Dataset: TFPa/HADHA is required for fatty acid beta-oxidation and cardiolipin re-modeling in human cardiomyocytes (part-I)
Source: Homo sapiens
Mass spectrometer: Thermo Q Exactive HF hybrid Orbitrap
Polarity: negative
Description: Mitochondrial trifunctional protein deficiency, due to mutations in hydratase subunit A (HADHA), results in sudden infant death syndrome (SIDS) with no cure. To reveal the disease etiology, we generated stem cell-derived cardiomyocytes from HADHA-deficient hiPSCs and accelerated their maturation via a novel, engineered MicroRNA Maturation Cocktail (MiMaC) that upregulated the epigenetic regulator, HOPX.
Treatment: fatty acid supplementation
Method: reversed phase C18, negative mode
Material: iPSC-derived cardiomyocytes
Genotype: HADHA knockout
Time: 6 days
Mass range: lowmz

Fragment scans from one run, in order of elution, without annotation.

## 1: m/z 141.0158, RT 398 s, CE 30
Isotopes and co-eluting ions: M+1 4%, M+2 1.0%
106.237 999

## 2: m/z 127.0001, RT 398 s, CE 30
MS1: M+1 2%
78.736 933
85.256 989
100.558 999

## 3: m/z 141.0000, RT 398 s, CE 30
141.020 999
141.045 440

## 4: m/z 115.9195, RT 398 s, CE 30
89.013 784
99.925 219
115.919 999

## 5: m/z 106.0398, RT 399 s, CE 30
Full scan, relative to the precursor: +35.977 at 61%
90.009 31
98.576 29
106.040 999

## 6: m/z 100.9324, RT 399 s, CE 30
92.070 7
100.932 999

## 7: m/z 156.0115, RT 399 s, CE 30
78.972 12
79.980 23
92.049 423
129.045 15
156.011 999

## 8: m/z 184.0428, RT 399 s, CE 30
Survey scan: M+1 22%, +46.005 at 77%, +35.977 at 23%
76.969 54
94.979 48
157.051 15
166.032 132
184.043 999

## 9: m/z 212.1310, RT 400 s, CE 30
92.049 253
134.027 52
136.043 216
141.000 291
146.097 436
148.112 999
156.012 180

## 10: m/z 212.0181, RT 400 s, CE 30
92.049 290
134.027 50
136.043 237
141.001 305
146.096 442
148.112 999
156.011 208

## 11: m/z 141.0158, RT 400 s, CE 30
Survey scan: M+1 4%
101.808 866
110.625 799
112.540 999

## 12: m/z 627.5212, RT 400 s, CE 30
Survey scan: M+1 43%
87.950 237
190.394 304
218.384 999
290.414 298
627.518 983

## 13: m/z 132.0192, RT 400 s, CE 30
77.013 999
91.029 765
132.020 247

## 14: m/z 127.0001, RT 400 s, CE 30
74.295 760
75.722 892
79.647 880
84.859 999
85.726 828
122.864 920
124.237 887

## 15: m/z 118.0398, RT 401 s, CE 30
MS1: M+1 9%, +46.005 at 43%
91.029 830
100.925 181
108.148 115
118.040 999

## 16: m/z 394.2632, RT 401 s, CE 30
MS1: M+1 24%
80.789 402
102.485 434
139.901 387
183.386 406
215.629 999

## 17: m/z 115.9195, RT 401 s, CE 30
83.922 58
89.013 425
99.924 260
115.919 999

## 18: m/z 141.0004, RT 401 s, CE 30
89.107 965
125.850 999

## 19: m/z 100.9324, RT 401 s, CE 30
79.997 7
100.932 999

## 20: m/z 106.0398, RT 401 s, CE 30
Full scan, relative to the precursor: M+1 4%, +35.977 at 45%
73.026 20
77.986 23
87.916 22
90.008 27
106.040 999

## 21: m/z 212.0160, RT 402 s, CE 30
92.049 322
136.043 185
141.000 313
146.097 426
148.112 999
156.012 192

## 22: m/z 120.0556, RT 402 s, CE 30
79.029 56
101.866 48
120.055 999

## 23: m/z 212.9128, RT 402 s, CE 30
92.049 150
93.053 191
136.043 142
137.046 91
141.001 139
142.004 196
147.100 465
148.112 78
149.116 999
156.012 88
157.015 144

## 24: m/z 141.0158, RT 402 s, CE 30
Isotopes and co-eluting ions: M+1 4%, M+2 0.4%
73.664 753
141.018 999

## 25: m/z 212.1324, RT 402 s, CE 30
92.049 280
134.027 67
136.043 179
141.000 272
146.096 418
148.112 999
156.012 205

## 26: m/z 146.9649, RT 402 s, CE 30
82.645 902
89.458 946
140.595 999

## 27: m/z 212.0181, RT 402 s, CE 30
92.049 241
134.027 51
136.043 228
141.000 317
146.097 452
148.112 999
156.011 191

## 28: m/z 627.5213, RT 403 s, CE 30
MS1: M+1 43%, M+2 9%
251.773 808
347.869 760
385.313 855
627.521 999

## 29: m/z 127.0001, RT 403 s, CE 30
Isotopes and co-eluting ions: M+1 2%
75.213 995
79.425 928
123.699 999

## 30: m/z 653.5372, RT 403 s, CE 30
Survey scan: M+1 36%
75.266 800
76.426 794
90.811 999
115.372 938
140.792 864
240.879 846
304.544 838
328.178 801
620.559 919

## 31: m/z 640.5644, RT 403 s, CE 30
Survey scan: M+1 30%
119.547 835
126.589 764
196.275 777
196.408 639
220.291 650
304.240 999
448.356 684

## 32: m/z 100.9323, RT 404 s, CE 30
99.925 810
100.932 999
100.967 6

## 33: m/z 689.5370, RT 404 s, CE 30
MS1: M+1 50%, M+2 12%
94.302 600
202.686 687
219.397 999
426.715 652

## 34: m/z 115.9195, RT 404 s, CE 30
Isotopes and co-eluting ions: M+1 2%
89.013 317
99.925 119
108.105 49
112.151 54
115.919 999

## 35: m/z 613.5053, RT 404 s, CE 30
295.751 532
302.983 562
390.479 509
481.300 999
559.389 599

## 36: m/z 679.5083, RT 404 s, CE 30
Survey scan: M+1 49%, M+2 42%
70.960 611
115.920 941
138.144 640
190.143 661
245.734 747
304.240 999
382.910 646
423.261 618

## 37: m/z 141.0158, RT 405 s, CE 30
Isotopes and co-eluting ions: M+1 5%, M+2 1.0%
76.515 753
111.323 657
141.020 999

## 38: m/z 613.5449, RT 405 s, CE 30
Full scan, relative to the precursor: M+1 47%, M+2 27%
111.932 211
122.023 210
159.948 235
250.786 269
333.231 229
358.344 226
480.307 280
481.298 999
550.240 252
553.681 266

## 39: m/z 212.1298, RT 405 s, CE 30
92.049 265
134.027 60
136.043 220
141.001 326
146.096 453
148.112 999
156.012 190

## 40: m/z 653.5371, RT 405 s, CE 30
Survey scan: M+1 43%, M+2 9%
70.005 452
77.389 459
83.316 472
96.521 460
147.009 506
199.481 528
218.672 999
218.692 593
287.632 557
544.198 464

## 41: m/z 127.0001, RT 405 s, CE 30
72.539 828
81.986 846
87.390 840
105.052 999
117.297 962

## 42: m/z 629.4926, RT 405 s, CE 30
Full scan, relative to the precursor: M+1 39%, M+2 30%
78.008 817
103.077 999
112.927 915
539.172 997

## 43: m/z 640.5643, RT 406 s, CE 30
70.552 824
193.760 789
255.824 928
272.023 810
304.259 999

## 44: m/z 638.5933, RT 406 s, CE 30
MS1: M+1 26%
151.179 45
248.927 47
265.980 53
312.310 62
326.324 70
440.264 64
506.323 108
553.426 61
578.571 999

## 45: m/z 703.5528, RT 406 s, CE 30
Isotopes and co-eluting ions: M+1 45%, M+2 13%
220.113 999
255.279 620
417.240 607
470.708 563

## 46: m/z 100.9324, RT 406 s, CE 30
83.930 5
100.932 999

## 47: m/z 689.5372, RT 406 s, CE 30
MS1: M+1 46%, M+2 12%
94.893 512
114.604 599
217.512 694
217.533 999
219.633 525
304.248 523
476.319 547

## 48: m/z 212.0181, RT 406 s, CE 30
92.049 261
136.043 213
141.001 290
146.096 429
148.112 999
156.011 176

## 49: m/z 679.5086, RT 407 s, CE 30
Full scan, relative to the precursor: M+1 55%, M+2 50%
105.165 496
219.408 999
268.120 585
373.592 580
453.374 532

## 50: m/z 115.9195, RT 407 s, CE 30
89.013 432
99.924 109
115.920 999

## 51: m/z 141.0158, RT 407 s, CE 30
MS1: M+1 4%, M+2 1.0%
92.603 896
141.020 999
